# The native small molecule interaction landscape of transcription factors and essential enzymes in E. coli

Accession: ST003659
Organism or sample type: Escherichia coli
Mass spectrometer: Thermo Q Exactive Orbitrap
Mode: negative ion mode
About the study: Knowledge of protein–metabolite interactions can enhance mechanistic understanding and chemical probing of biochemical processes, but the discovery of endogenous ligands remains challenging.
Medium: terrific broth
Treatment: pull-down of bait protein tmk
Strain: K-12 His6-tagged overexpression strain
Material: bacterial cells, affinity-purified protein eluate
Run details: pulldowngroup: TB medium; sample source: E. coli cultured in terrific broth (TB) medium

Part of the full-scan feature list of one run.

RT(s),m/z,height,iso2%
373,191.019,7.2e4,-
373,208.934,4.6e4,-
373,163.024,4.3e4,-
373,191.055,4.3e4,-
373,175.024,3.7e4,-
373,146.992,3.6e4,-
373,172.105,2.7e4,-
373,368.870,2.2e4,-
373,293.124,1.6e4,-
374,160.060,1.3e5,-
374,327.181,7.5e4,-
374,147.029,6.1e4,-
374,196.894,5.0e4,-
374,290.893,4.2e4,-
374,176.935,3.3e4,-
374,131.016,2.6e4,-
374,196.884,2.3e4,-
374,235.118,2.1e4,-
374,137.096,1.7e4,-
375,297.170,3.3e4,-
375,185.111,1.9e4,-
376,193.089,1.1e5,-
376,123.080,2.2e4,-
376,174.048,2.1e4,-
376,181.049,1.7e4,-
378,130.086,5.1e4,-
378,139.050,2.2e4,-
378,189.127,1.8e4,-
379,125.899,9.1e4,-
379,256.846,6.0e4,-
379,313.931,3.3e4,-
379,397.762,3.2e4,-
379,394.764,2.8e4,-
380,236.978,1.1e5,-
380,399.762,2.5e4,-
380,402.764,2.1e4,-
380,316.778,2.0e4,-
380,362.743,1.9e4,-
381,147.019,7.2e4,-
381,307.154,2.6e4,-
381,242.220,2.3e4,-
381,212.092,1.9e4,-
383,294.982,6.7e4,-
383,255.196,6.2e4,-
383,116.894,3.9e4,-
383,318.848,3.2e4,-
384,350.860,1.1e5,-
384,230.985,1.0e5,-
384,241.976,7.5e4,-
384,274.880,7.0e4,-
384,270.904,5.4e4,-
384,400.762,5.0e4,-
384,270.888,4.8e4,-
384,337.796,4.5e4,-
384,369.300,4.3e4,-
384,398.761,4.0e4,-
384,300.018,3.4e4,-
384,342.798,3.2e4,-
384,357.228,2.7e4,-
384,396.762,2.3e4,-
384,162.018,1.9e4,-
385,340.795,6.7e4,-
385,338.795,5.9e4,-
385,334.797,3.9e4,-
385,116.961,3.4e4,-
385,186.040,3.3e4,-
385,158.992,2.7e4,-
385,197.902,2.6e4,-
385,150.956,2.5e4,-
385,243.196,2.4e4,-
385,387.203,2.1e4,-
385,144.054,2.1e4,-
385,211.060,1.8e4,-
386,339.796,3.4e4,-
386,235.871,3.1e4,-
386,214.070,2.6e4,-
386,249.149,2.6e4,-
386,152.070,2.2e4,-
386,195.065,2.2e4,-
386,264.820,2.1e4,-
388,218.104,6.0e4,-
388,242.103,1.9e4,-
389,209.154,3.9e4,-
389,393.101,3.3e4,-
389,116.961,3.1e4,-
389,221.117,2.4e4,-
389,329.233,2.1e4,-
389,137.034,2.0e4,-
390,236.105,9.4e4,-
390,221.154,7.0e4,-
390,225.149,4.1e4,-
390,183.138,3.7e4,-
390,371.207,2.0e4,-
390,315.181,2.0e4,-
391,152.985,3.1e4,-
391,171.846,2.3e4,-
391,195.138,2.2e4,-
391,181.049,2.2e4,-
393,295.155,5.9e4,-
393,286.002,4.5e4,-
393,336.795,2.6e4,-
393,242.867,2.6e4,-
393,194.988,2.4e4,-
393,243.872,2.3e4,-
393,144.102,2.2e4,-
393,299.186,2.2e4,-
393,325.293,2.1e4,-
393,359.207,2.0e4,-
393,162.048,1.8e4,-
394,241.180,4.5e4,-
395,262.976,9.5e4,-
395,241.038,7.7e4,-
395,147.083,5.7e4,-
395,341.233,4.0e4,-
395,262.852,2.7e4,-
396,344.979,1.0e5,-
396,280.983,9.0e4,-
396,250.144,7.9e4,-
396,170.995,4.1e4,-
396,397.186,3.5e4,-
396,177.094,3.4e4,-
396,261.222,2.4e4,-
396,209.118,1.8e4,-
398,411.347,5.7e4,-
399,355.204,1.2e5,-
399,217.180,4.3e4,-
399,146.045,2.4e4,-
399,463.291,2.3e4,-
399,226.006,1.8e4,-
400,387.193,1.1e5,-
400,318.848,2.1e4,-
401,325.238,3.5e4,-
403,197.154,5.7e4,-
403,315.254,4.6e4,-
403,214.180,3.7e4,-
403,133.067,3.1e4,-
404,256.819,3.7e4,-
404,362.744,2.2e4,-
405,399.275,4.8e4,-
405,380.032,4.0e4,-
405,285.207,3.5e4,-
405,301.038,3.2e4,-
405,180.066,2.9e4,-
405,319.140,2.4e4,-
405,123.080,2.4e4,-
406,394.975,4.9e4,-
406,163.087,3.1e4,-
406,228.983,2.3e4,-
409,383.280,6.7e4,-
409,453.394,4.5e4,-
409,248.080,4.1e4,-
409,339.254,3.0e4,-
409,325.202,2.3e4,-
409,168.102,2.2e4,-
410,447.134,1.3e5,-
410,132.899,1.1e5,-
410,279.127,7.6e4,-
410,286.976,5.8e4,-
410,327.254,5.4e4,-
410,241.870,4.9e4,-
410,191.111,3.8e4,-
410,162.913,3.1e4,-
410,242.066,2.9e4,-
410,176.894,2.9e4,-
410,128.070,2.9e4,-
410,179.034,2.6e4,-
410,188.092,2.5e4,-
410,231.050,2.4e4,-
410,171.847,2.3e4,-
410,161.035,2.3e4,-
410,316.779,2.3e4,-
410,258.818,2.2e4,-
411,177.040,8.7e4,-
411,194.071,8.5e4,-
411,245.154,4.4e4,-
411,143.914,3.4e4,-
411,145.013,3.4e4,-
411,169.069,3.1e4,-
411,229.127,2.8e4,-
411,358.993,2.7e4,-
411,261.819,2.6e4,-
411,127.002,2.4e4,-
413,166.039,1.2e5,-
413,179.055,8.6e4,-
413,270.215,3.3e4,-
413,150.008,3.3e4,-
413,227.985,3.2e4,-
413,110.023,2.7e4,-
413,195.029,2.4e4,-
414,555.260,6.8e4,-
414,387.311,3.9e4,-
414,244.997,3.6e4,-
414,185.111,2.6e4,-
414,284.974,2.3e4,-
415,444.972,1.2e5,-
415,118.040,2.8e4,-
415,163.087,2.6e4,-
415,186.040,2.3e4,-
416,368.976,1.1e5,-
416,387.166,2.4e4,-
418,225.185,5.7e4,-
418,212.165,4.3e4,-
418,166.993,3.4e4,-
418,173.099,3.0e4,-
418,131.016,2.3e4,-
419,367.285,8.6e4,-
419,161.099,6.8e4,-
419,283.227,2.5e4,-
420,277.180,5.8e4,-
420,385.296,4.5e4,-
420,441.322,4.2e4,-
420,196.894,2.5e4,-
421,249.149,4.7e4,-
421,295.227,4.0e4,-
421,165.055,3.6e4,-
422,205.071,4.4e4,-
422,305.124,4.0e4,-
422,343.158,3.8e4,-
424,163.075,1.2e5,-
424,425.327,7.5e4,-
424,205.126,4.7e4,-
424,218.852,3.6e4,-
424,303.108,3.2e4,-
424,162.913,3.0e4,-
424,242.066,2.8e4,-
425,298.246,3.8e4,-
425,135.080,3.2e4,-
425,257.066,3.0e4,-
426,151.057,5.9e4,-
426,293.124,4.2e4,-
426,301.165,3.8e4,-
426,125.096,3.5e4,-
427,371.316,9.5e4,-
427,279.127,9.1e4,-
427,127.896,8.9e4,-
427,369.300,7.9e4,-
427,283.137,6.0e4,-
427,167.850,5.8e4,-
427,454.051,4.7e4,-
427,216.087,4.4e4,-
427,158.045,4.3e4,-
427,201.039,4.2e4,-
427,239.201,4.0e4,-
427,369.191,3.9e4,-
427,297.047,3.9e4,-
427,315.108,3.6e4,-
427,405.213,3.2e4,-
427,299.186,3.1e4,-
427,209.081,2.7e4,-
429,827.456,7.8e4,-
429,234.157,4.1e4,-
429,197.117,3.8e4,-
429,138.018,3.7e4,-
429,149.044,2.1e4,-
430,505.256,6.4e4,-
430,343.230,4.6e4,-
430,187.115,3.9e4,-
430,182.045,3.5e4,-
431,169.848,8.6e4,-
431,214.832,8.4e4,-
431,137.891,8.1e4,-
431,219.087,6.8e4,-
431,132.867,5.1e4,-
431,357.174,4.5e4,-
431,154.050,4.5e4,-
431,307.140,4.2e4,-
431,156.011,3.9e4,-
431,149.951,3.7e4,-
431,157.032,3.2e4,-
432,175.115,6.4e4,-
432,244.119,4.2e4,-
432,259.819,4.1e4,-
432,413.327,3.3e4,-
432,317.070,3.3e4,-
432,214.071,2.8e4,-
434,365.233,1.1e5,-
434,179.055,7.7e4,-
435,262.818,7.2e4,-
435,245.030,6.6e4,-
435,242.055,5.2e4,-
435,194.988,3.6e4,-
436,500.199,9.6e4,-
436,349.130,9.3e4,-
436,363.078,9.0e4,-
436,411.038,8.9e4,-
436,212.834,8.1e4,-
436,482.187,6.3e4,-
436,409.331,5.7e4,-
436,226.006,4.5e4,-
436,260.818,4.4e4,-
436,355.140,4.1e4,-
436,383.207,2.6e4,-
437,673.419,1.2e5,-
437,405.065,6.3e4,-
438,607.325,5.5e4,-
438,219.142,5.5e4,-
438,303.018,4.4e4,-
439,412.176,1.2e5,-
439,175.075,1.1e5,-
439,205.086,1.0e5,-
439,214.858,7.2e4,-
439,316.779,5.7e4,-
439,563.298,4.8e4,-
439,345.246,3.1e4,-
441,192.910,5.8e4,-
441,651.351,5.2e4,-
441,229.965,4.4e4,-
441,136.039,3.8e4,-
441,373.045,3.7e4,-
441,193.086,3.6e4,-
442,467.373,5.9e4,-
443,163.039,3.4e4,-
444,585.364,9.4e4,-
445,243.018,4.8e4,-
445,385.186,4.8e4,-
445,285.244,4.2e4,-
447,168.019,7.4e4,-
447,411.347,6.0e4,-
447,315.058,4.6e4,-
447,158.045,4.2e4,-
447,311.222,3.9e4,-
447,155.946,3.4e4,-
447,301.038,3.4e4,-
448,223.133,8.5e4,-
448,375.024,6.7e4,-
448,349.186,6.4e4,-
448,339.181,5.9e4,-
448,149.955,5.6e4,-
448,283.191,5.3e4,-
448,355.176,5.1e4,-
448,189.131,5.1e4,-
448,353.160,3.8e4,-
448,284.974,3.5e4,-
448,311.113,3.4e4,-
448,397.186,3.4e4,-
449,149.096,5.4e4,-
449,385.223,4.3e4,-
449,119.024,3.8e4,-
451,708.455,8.5e4,-
451,468.243,7.6e4,-
451,733.454,6.9e4,-
451,337.184,6.4e4,-
451,311.974,6.3e4,-
451,387.184,6.0e4,-
451,499.149,5.1e4,-
451,181.035,4.3e4,-
451,162.055,4.1e4,-
453,409.166,7.3e4,-
454,209.081,3.6e4,-
455,247.009,7.1e4,-
455,297.279,6.8e4,-
455,297.170,4.2e4,-
456,133.065,8.9e4,-
456,164.060,5.0e4,-
456,193.086,3.3e4,-
457,373.045,3.4e4,-
459,423.260,4.2e4,-
459,285.171,3.6e4,-
459,167.034,3.6e4,-
460,439.125,7.1e4,-
460,399.238,4.6e4,-
460,194.045,4.6e4,-
460,223.797,4.6e4,-
460,315.108,4.4e4,-
460,192.910,4.3e4,-
460,231.050,3.9e4,-
460,144.054,3.6e4,-
461,439.379,1.2e5,-
461,470.261,1.2e5,-
461,189.076,4.7e4,-
461,391.251,4.3e4,-
461,205.071,4.2e4,-
461,309.171,4.0e4,-
461,165.055,3.5e4,-
461,153.018,3.5e4,-
461,237.113,3.4e4,-
461,107.024,3.2e4,-
462,341.180,5.5e4,-
465,509.420,6.1e4,-
465,247.173,4.7e4,-
466,158.045,4.2e4,-
466,133.065,4.0e4,-
467,453.394,5.6e4,-
468,498.256,5.5e4,-
468,270.812,3.5e4,-
469,353.215,9.4e4,-
471,364.270,1.1e5,-
471,435.260,8.2e4,-
471,145.086,5.0e4,-
471,183.138,4.3e4,-
472,335.171,9.3e4,-
472,167.037,5.0e4,-
472,225.025,4.3e4,-
472,144.054,3.6e4,-
473,240.058,8.4e4,-
473,241.056,5.4e4,-
473,551.176,4.9e4,-
473,155.946,4.7e4,-
475,247.082,5.3e4,-
475,138.018,3.9e4,-
